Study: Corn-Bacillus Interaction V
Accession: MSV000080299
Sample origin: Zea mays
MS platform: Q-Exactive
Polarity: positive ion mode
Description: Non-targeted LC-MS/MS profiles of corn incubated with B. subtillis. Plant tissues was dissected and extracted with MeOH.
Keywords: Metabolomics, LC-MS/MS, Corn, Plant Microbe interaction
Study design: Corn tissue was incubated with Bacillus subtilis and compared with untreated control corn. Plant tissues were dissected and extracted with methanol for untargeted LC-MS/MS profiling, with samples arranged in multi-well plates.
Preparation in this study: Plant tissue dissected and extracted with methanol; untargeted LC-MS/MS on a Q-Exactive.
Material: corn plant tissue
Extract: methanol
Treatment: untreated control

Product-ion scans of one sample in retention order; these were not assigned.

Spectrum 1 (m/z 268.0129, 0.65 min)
Top [above 60% of base peak] | 263.0073; 244.9967; 173.0123
High [25-60%] | 219.0179; 205.1057; 204.1019; 201.0071; 186.9916; 155.0017; 147.0442; 130.9819
Mid [5-25%] | 205.0022; 148.0475; 116.9663

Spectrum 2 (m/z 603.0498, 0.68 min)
Top [above 60% of base peak] | 263.0074; 244.9968; 219.0179
High [25-60%] | 415.0189; 201.0072
Mid [5-25%] | 416.0298; 281.1534; 237.0322; 226.9895; 220.0238; 186.9916; 182.9994; 175.0302; 173.0148

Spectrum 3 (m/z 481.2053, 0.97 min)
Top [above 60% of base peak] | 319.1509; 277.1292
High [25-60%] | 481.2030; 302.1247; 140.0682
Mid [5-25%] | 320.1530; 259.1229
Low [below 5%] | 303.1314

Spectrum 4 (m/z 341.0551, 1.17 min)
Top [above 60% of base peak] | 237.0283; 219.0180
High [25-60%] | 341.0553
Mid [5-25%] | 319.0339; 313.0587; 179.0680; 170.9989; 164.0344; 161.0833; 143.0719; 128.9873; 116.9871; 98.9754; 85.0294

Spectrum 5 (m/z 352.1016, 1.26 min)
Top [above 60% of base peak] | 352.1010
Mid [5-25%] | 190.0506; 185.0426; 162.0569
Low [below 5%] | 191.0531; 191.0353; 186.0481; 122.1387; 109.1293; 84.9267; 79.9783

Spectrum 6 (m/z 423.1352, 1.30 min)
Top [above 60% of base peak] | 379.1443
High [25-60%] | 423.1342; 320.0688; 264.0835
Mid [5-25%] | 383.0982; 381.1518; 380.1523; 361.1390; 302.0652; 302.0037; 292.0773; 274.0683; 247.0568; 127.0334

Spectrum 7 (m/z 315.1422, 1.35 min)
Top [above 60% of base peak] | 315.1407
High [25-60%] | 216.1234
Mid [5-25%] | 226.0169; 176.0919; 159.0655; 136.0394
Low [below 5%] | 232.9313; 199.1836; 180.0313; 86.0974; 85.0656; 85.0288

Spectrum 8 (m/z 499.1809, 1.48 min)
Top [above 60% of base peak] | 499.1792
High [25-60%] | 140.0684
Low [below 5%] | 494.0450; 451.4030; 337.0935; 271.0815; 259.1292; 251.0923; 250.0851; 205.0488

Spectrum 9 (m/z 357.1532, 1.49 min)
Top [above 60% of base peak] | 357.1520
Low [below 5%] | 278.8380; 195.0645; 187.1104; 177.0564; 144.0645; 116.0717; 109.8432; 90.9773; 86.0969

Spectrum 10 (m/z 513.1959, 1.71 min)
Top [above 60% of base peak] | 513.1949; 140.0682
Mid [5-25%] | 285.0938; 250.0808; 141.0718
Low [below 5%] | 251.0886; 205.0470

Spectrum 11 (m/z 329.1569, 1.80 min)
Top [above 60% of base peak] | 329.1568
Mid [5-25%] | 203.0526; 166.0500; 133.0648; 120.0809
Low [below 5%] | 209.0806; 207.1241; 204.0585; 177.0547; 167.0555; 165.1138; 124.0871; 116.0718; 105.0709

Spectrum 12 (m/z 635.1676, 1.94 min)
Top [above 60% of base peak] | 410.1059
High [25-60%] | 411.1092
Mid [5-25%] | 409.1833; 380.0959; 264.0757; 248.0530; 185.0446; 178.0525; 147.0805; 85.0294
Low [below 5%] | 410.0565; 279.0425; 177.0565

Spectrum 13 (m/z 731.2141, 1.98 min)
Top [above 60% of base peak] | 178.0499
High [25-60%] | 196.0605
Mid [5-25%] | 212.0553; 194.0448; 179.0533; 166.0499; 150.0550

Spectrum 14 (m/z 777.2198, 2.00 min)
Top [above 60% of base peak] | 224.0554; 196.0604; 194.0448; 166.0499
High [25-60%] | 212.0553
Mid [5-25%] | 242.0658; 225.0592; 197.0638; 195.0482; 181.0369; 167.0533; 153.0544; 137.0472; 110.0600

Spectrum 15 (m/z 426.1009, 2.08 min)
Top [above 60% of base peak] | 185.0422
High [25-60%] | 426.1007; 265.1046; 231.0478
Mid [5-25%] | 270.0324; 224.0434; 203.0529; 191.0555; 186.0459; 178.0525; 166.0501; 150.0572; 127.0402; 115.0756

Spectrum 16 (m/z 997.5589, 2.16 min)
Top [above 60% of base peak] | 493.2812
High [25-60%] | 494.2842
Mid [5-25%] | 505.2809; 265.0859; 229.2027; 155.1181
Low [below 5%] | 464.2543; 251.0703; 98.0964

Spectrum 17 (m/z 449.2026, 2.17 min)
Top [above 60% of base peak] | 287.1461
High [25-60%] | 449.1996
Mid [5-25%] | 289.1403; 288.1496; 287.0564; 215.1256; 209.0810

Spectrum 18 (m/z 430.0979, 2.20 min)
Top [above 60% of base peak] | 164.0370
High [25-60%] | 127.0409; 85.0296
Mid [5-25%] | 251.1857; 165.0382; 159.0316; 145.0520; 109.0300; 105.0198; 97.0297; 87.0089; 81.0348
Low [below 5%] | 136.0395; 80.0507

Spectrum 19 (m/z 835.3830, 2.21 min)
Top [above 60% of base peak] | 493.2811
High [25-60%] | 494.2848
Mid [5-25%] | 464.2612; 265.0861; 229.2062; 155.1178
Low [below 5%] | 515.2725; 251.0739

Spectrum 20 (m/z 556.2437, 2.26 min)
Top [above 60% of base peak] | 211.0966; 163.0756; 137.0598
High [25-60%] | 309.1115; 181.0860; 179.0705; 175.0756; 167.0706; 161.0620; 151.0755; 131.0493; 119.0492
Mid [5-25%] | 311.1273; 147.0442

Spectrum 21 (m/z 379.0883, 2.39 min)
Top [above 60% of base peak] | 169.0473
High [25-60%] | 157.0474; 141.0523; 127.0368; 125.0210; 113.0210; 97.0261; 96.0183; 95.0104
Mid [5-25%] | 379.0884; 203.0524; 139.0368; 128.0445; 83.0105

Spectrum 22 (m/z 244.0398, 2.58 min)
Top [above 60% of base peak] | 198.0074
Mid [5-25%] | 216.0181; 199.0132; 197.0152; 179.9966; 86.0966

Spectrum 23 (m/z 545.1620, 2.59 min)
Top [above 60% of base peak] | 545.1627
Mid [5-25%] | 335.0789; 233.0806; 232.0747; 177.0569; 140.0699
Low [below 5%] | 320.0894; 217.0500; 207.0683; 204.1046; 147.0455; 127.0401; 121.0299; 85.0293

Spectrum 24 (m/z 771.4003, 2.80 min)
Top [above 60% of base peak] | 771.3983
Mid [5-25%] | 553.5042; 345.1125; 260.1015; 259.0995; 207.0674; 184.0753; 177.0568; 151.0401; 140.0698; 127.0401; 117.1451; 109.0299; 81.0343

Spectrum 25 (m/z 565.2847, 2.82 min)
Top [above 60% of base peak] | 403.2304
High [25-60%] | 565.2837; 331.2088
Mid [5-25%] | 404.2340; 332.2121

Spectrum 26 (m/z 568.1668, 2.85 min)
Top [above 60% of base peak] | 181.0497
Mid [5-25%] | 199.0627; 182.0554; 140.0690; 109.0294
Low [below 5%] | 325.0938; 155.0720; 147.0455; 127.0400

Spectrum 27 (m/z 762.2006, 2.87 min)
Top [above 60% of base peak] | 403.0595
High [25-60%] | 421.0705
Mid [5-25%] | 503.1092; 422.0807; 405.0613; 404.0685; 385.0558; 331.0868; 207.0676; 177.0565; 151.0408; 147.0455; 121.0293; 81.0343

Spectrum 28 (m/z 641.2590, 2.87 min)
Top [above 60% of base peak] | 641.2568
Mid [5-25%] | 431.1710; 232.0741; 207.0666; 181.1659; 177.0563; 167.0733; 151.0401; 140.0698; 127.0395; 107.0500; 103.0403; 86.8657; 85.0291

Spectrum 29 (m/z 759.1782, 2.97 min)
Top [above 60% of base peak] | 331.0811
Mid [5-25%] | 507.1144; 332.0846; 184.0734; 97.0285
Low [below 5%] | 331.0432; 121.0284

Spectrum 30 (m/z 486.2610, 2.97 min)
Top [above 60% of base peak] | 177.0547
High [25-60%] | 265.1544
Mid [5-25%] | 441.2029; 266.1578; 178.0580; 145.0284
Low [below 5%] | 89.1083

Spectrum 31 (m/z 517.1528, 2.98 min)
Top [above 60% of base peak] | 232.0706
High [25-60%] | 517.1506
Mid [5-25%] | 366.0429; 307.0606; 233.0753; 207.0671; 147.0440; 140.0687; 89.0601
Low [below 5%] | 231.0658; 127.0402

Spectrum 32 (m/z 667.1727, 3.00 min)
Top [above 60% of base peak] | 361.0900
High [25-60%] | 385.1316; 329.0901; 177.0550
Mid [5-25%] | 473.2338; 362.0979; 232.0742; 209.0839; 207.0678; 205.0495; 151.0411; 147.0450; 145.0292; 140.0694

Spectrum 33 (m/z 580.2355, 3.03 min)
Top [above 60% of base peak] | 332.0843; 331.0804; 145.0608
Mid [5-25%] | 449.1308; 433.1873; 415.1746; 333.0919; 274.1056; 209.0830; 207.0677; 181.0881; 179.0862; 166.0522; 146.0655

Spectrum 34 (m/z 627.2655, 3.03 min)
Top [above 60% of base peak] | 627.2628
Mid [5-25%] | 345.1878; 273.1675; 147.0459
Low [below 5%] | 489.2359; 480.2264; 393.1191; 392.1203; 392.0235; 346.1951; 334.8743; 274.1733; 167.0720; 140.0696

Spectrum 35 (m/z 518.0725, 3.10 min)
Top [above 60% of base peak] | 366.0370
Mid [5-25%] | 518.0725; 367.0399; 295.0357; 184.9994
Low [below 5%] | 277.0257; 198.9785; 173.9834

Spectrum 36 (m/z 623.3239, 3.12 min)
Top [above 60% of base peak] | 623.3244; 461.2717
High [25-60%] | 551.3032; 462.2765; 389.2504
Mid [5-25%] | 552.3183; 390.2542; 281.1795; 121.0297
Low [below 5%] | 181.0511; 151.0407

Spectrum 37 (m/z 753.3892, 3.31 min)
Top [above 60% of base peak] | 753.3877
High [25-60%] | 205.0472
Mid [5-25%] | 692.3993; 691.3997; 301.0742; 177.0575; 146.0620
Low [below 5%] | 693.3810; 613.3013; 503.8323; 447.2986; 325.3896; 140.0699; 109.0295

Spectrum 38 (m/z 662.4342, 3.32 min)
Top [above 60% of base peak] | 117.0910
High [25-60%] | 175.1329
Mid [5-25%] | 483.3531; 447.3468; 233.1747; 118.0943; 115.0755
Low [below 5%] | 484.3561; 309.2249; 291.2160; 251.1853; 99.0807

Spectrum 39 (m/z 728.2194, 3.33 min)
Top [above 60% of base peak] | 154.0500; 147.0442
Mid [5-25%] | 331.0858; 277.0748; 219.0676; 207.0681; 191.0728; 177.0573; 166.0498; 155.0553; 148.0477; 136.0407; 127.0402; 119.0507

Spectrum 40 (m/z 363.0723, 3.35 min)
Top [above 60% of base peak] | 177.0548; 169.0132
High [25-60%] | 145.0286
Mid [5-25%] | 231.1374; 178.0602; 167.0725; 149.0254; 141.0202; 123.0091; 81.0707
Low [below 5%] | 202.1109; 170.0175; 134.0157; 90.9775

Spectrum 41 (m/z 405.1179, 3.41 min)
Top [above 60% of base peak] | 331.0808
High [25-60%] | 405.1180; 332.0839
Mid [5-25%] | 316.0557; 315.0495; 213.1275; 204.1047; 147.0438
Low [below 5%] | 270.0540; 86.0970

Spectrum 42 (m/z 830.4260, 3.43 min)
Top [above 60% of base peak] | 213.1275; 204.1021; 147.0441
High [25-60%] | 813.4166; 812.4107
Mid [5-25%] | 814.4228; 438.2397; 292.2010; 275.1756; 274.1909; 214.1309; 203.1179; 148.0474; 119.0504

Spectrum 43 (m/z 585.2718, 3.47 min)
Top [above 60% of base peak] | 213.1279; 211.1123
High [25-60%] | 395.2226
Mid [5-25%] | 585.2715; 441.2370; 423.2162; 396.2316; 287.1686; 229.1223; 214.1339; 212.1182; 184.0758; 181.0889; 167.0725

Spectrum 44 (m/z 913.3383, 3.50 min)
Top [above 60% of base peak] | 463.1844
High [25-60%] | 913.3361; 464.1875
Mid [5-25%] | 287.1358; 256.0991; 242.0785; 137.0691; 106.0273

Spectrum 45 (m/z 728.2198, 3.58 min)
Top [above 60% of base peak] | 154.0499; 147.0441
Mid [5-25%] | 277.0747; 219.0679; 207.0654; 191.0730; 182.0475; 177.0571; 148.0473; 136.0393; 119.0507
Low [below 5%] | 210.0427; 178.0521

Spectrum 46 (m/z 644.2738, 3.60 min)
Top [above 60% of base peak] | 371.1128; 147.0441
High [25-60%] | 181.0495
Mid [5-25%] | 387.1454; 372.1161; 225.0788; 192.0762; 191.0701; 182.0554; 179.0726; 177.0569; 167.0704; 148.0497; 119.0505

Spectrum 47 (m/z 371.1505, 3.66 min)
Top [above 60% of base peak] | 339.1227
High [25-60%] | 340.1260; 151.0755; 147.0443; 124.0870; 119.0492
Mid [5-25%] | 371.1538; 217.0895; 192.0802; 191.0733; 187.0775; 167.0725; 105.0342; 91.0550

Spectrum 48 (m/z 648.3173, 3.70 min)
Top [above 60% of base peak] | 501.2628
High [25-60%] | 502.2668; 366.2101; 179.0510
Mid [5-25%] | 469.2460; 424.1182; 348.2062; 308.0942; 233.0625; 177.0574; 173.1197; 162.0238; 109.1023; 76.0222

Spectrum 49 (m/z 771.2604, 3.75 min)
Top [above 60% of base peak] | 771.2612; 205.0472
Mid [5-25%] | 429.1531; 206.0533; 184.0757; 175.0366; 147.0441
Low [below 5%] | 204.0412; 181.0509; 177.0563

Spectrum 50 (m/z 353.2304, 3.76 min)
Top [above 60% of base peak] | 353.2300
Mid [5-25%] | 321.0751; 230.1397; 147.0441
Low [below 5%] | 322.0846; 308.9047; 119.0505

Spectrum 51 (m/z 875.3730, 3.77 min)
Top [above 60% of base peak] | 177.0547
Mid [5-25%] | 681.3145; 429.1612; 291.1339; 205.0474; 181.0522; 178.0585; 167.0726; 147.0440; 145.0285; 137.0598
Low [below 5%] | 593.2135; 565.2191; 175.0779

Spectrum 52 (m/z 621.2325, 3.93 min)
Top [above 60% of base peak] | 621.2313
High [25-60%] | 410.1339
Mid [5-25%] | 411.1380; 395.1194; 287.0537; 177.0558; 147.0460
Low [below 5%] | 463.3909; 288.0614; 272.7420; 184.0764; 140.0695

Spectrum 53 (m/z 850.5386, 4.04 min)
Top [above 60% of base peak] | 131.0703
Mid [5-25%] | 575.5032; 447.3569; 147.0455; 117.0922; 103.0765
Low [below 5%] | 177.0567; 132.0751

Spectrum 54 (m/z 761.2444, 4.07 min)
Top [above 60% of base peak] | 147.0441
Mid [5-25%] | 372.1153; 371.1128; 207.0651; 184.0733; 181.0496; 148.0475; 119.0491
Low [below 5%] | 209.0812; 191.0704; 177.0548

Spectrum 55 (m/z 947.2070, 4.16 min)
Top [above 60% of base peak] | 177.0546
High [25-60%] | 553.1003; 293.0328; 275.0216; 269.0329
Mid [5-25%] | 554.1130; 419.0667; 387.0663; 335.0493; 287.0486; 243.0208; 201.0095; 145.0302; 109.0284

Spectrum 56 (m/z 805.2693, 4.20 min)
Top [above 60% of base peak] | 181.0497; 147.0441
Mid [5-25%] | 416.1468; 415.1473; 397.1268; 385.1350; 371.1198; 353.1059; 235.1002; 233.0844; 217.0896; 167.0730; 148.0495; 119.0508

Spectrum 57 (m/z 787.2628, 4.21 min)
Top [above 60% of base peak] | 147.0441
High [25-60%] | 184.0733; 181.0496
Mid [5-25%] | 787.2740; 385.1318; 371.1126; 185.0791; 177.0574; 167.0726; 148.0498; 119.0505

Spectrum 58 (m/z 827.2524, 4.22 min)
Top [above 60% of base peak] | 147.0442
Mid [5-25%] | 809.2617; 457.1563; 439.1417; 393.0985; 231.0652; 230.0572; 205.0502; 181.0511; 177.0570; 148.0496; 145.0304; 119.0500
Low [below 5%] | 687.6440

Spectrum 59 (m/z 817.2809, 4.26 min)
Top [above 60% of base peak] | 177.0547
High [25-60%] | 145.0285
Mid [5-25%] | 181.0494; 181.0368; 167.0722; 147.0443
Low [below 5%] | 401.1261; 161.0612; 146.0338

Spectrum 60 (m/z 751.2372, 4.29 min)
Top [above 60% of base peak] | 587.1895
High [25-60%] | 751.2415; 588.1923; 167.0704; 147.0460
Mid [5-25%] | 589.2058; 459.2977; 423.1486; 413.0972; 341.1021; 184.0748; 183.9002; 177.0571; 145.0295

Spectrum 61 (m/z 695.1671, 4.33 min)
Top [above 60% of base peak] | 147.0460
High [25-60%] | 695.1745
Mid [5-25%] | 353.0659; 270.7559; 177.0557; 148.0482; 130.9818; 119.0505; 107.0861; 95.0865; 75.0605
Low [below 5%] | 90.9025

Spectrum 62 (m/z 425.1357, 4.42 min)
Top [above 60% of base peak] | 425.1360
High [25-60%] | 147.0440
Mid [5-25%] | 257.0373; 239.0227; 167.0703
Low [below 5%] | 403.0772; 232.9314; 187.0780; 148.0492; 119.0493; 107.0504

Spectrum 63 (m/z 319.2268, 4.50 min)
Top [above 60% of base peak] | 301.2158; 243.2105; 149.1325; 135.1168; 109.1013; 95.0856; 81.0700
High [25-60%] | 319.2308; 255.2112; 205.1225; 191.1069; 123.1167; 107.0857; 93.0700

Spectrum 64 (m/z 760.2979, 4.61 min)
Top [above 60% of base peak] | 383.1492; 184.0733; 147.0441
Mid [5-25%] | 384.1521; 368.1258; 351.1242; 231.1012; 229.0898; 185.0770; 167.0705; 148.0473; 125.0013; 119.0494; 86.0966

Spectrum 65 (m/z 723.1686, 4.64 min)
Top [above 60% of base peak] | 353.0632
High [25-60%] | 723.1687; 393.0947; 230.0548
Mid [5-25%] | 394.0980; 354.0671; 352.0562; 338.0388; 282.0862; 231.0609; 213.0523; 186.0289; 179.0725; 147.0442

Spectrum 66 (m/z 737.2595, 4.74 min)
Top [above 60% of base peak] | 147.0441
Mid [5-25%] | 574.2175; 573.2117; 381.1406; 351.1291; 349.1069; 207.0655; 184.0755; 164.0104; 148.0478; 119.0492; 91.0551
Low [below 5%] | 179.0727; 120.9675

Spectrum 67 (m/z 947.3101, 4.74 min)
Top [above 60% of base peak] | 161.0598
High [25-60%] | 783.2617; 147.0441; 133.0648; 105.0700
Mid [5-25%] | 784.2646; 429.1532; 207.0652; 205.0473; 193.0860; 191.0706; 189.0524; 175.0370; 162.0655

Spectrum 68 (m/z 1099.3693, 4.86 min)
Top [above 60% of base peak] | 147.0441
Mid [5-25%] | 397.1282; 381.1323; 371.1126; 365.1021; 349.1070; 313.1068; 181.0499; 148.0477; 119.0492
Low [below 5%] | 372.1174; 337.1122; 245.0851

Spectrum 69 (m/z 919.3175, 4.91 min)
Top [above 60% of base peak] | 147.0441
Mid [5-25%] | 381.1338; 321.1119; 207.0648; 193.0860; 191.0703; 167.0704; 161.0599; 148.0495; 133.0647; 131.0494; 119.0493; 91.0552
Low [below 5%] | 399.1523

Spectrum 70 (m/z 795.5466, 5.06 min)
Top [above 60% of base peak] | 795.5449
Low [below 5%] | 184.0757; 86.0974; 81.0707

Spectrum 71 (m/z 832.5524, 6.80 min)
Top [above 60% of base peak] | 765.5683; 764.5643
Mid [5-25%] | 766.5684; 175.1352; 146.0956; 133.0873; 124.0822; 117.0910; 115.0765; 104.9936; 102.0679; 89.0597; 87.0450; 80.0552

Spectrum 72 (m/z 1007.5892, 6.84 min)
Top [above 60% of base peak] | 940.6053; 939.6010
Mid [5-25%] | 941.6057; 684.3750; 683.3589; 659.3587; 521.3180; 405.1452

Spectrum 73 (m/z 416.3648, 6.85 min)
Top [above 60% of base peak] | 416.3649; 151.0754
High [25-60%] | 191.1066
Mid [5-25%] | 177.0911; 152.0800; 150.0676
Low [below 5%] | 164.0831

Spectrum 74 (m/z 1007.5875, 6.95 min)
Top [above 60% of base peak] | 940.6047; 939.6018
Mid [5-25%] | 941.6295; 683.3605; 659.3749; 405.1428; 323.0919
Low [below 5%] | 684.3682; 521.3130; 421.1409
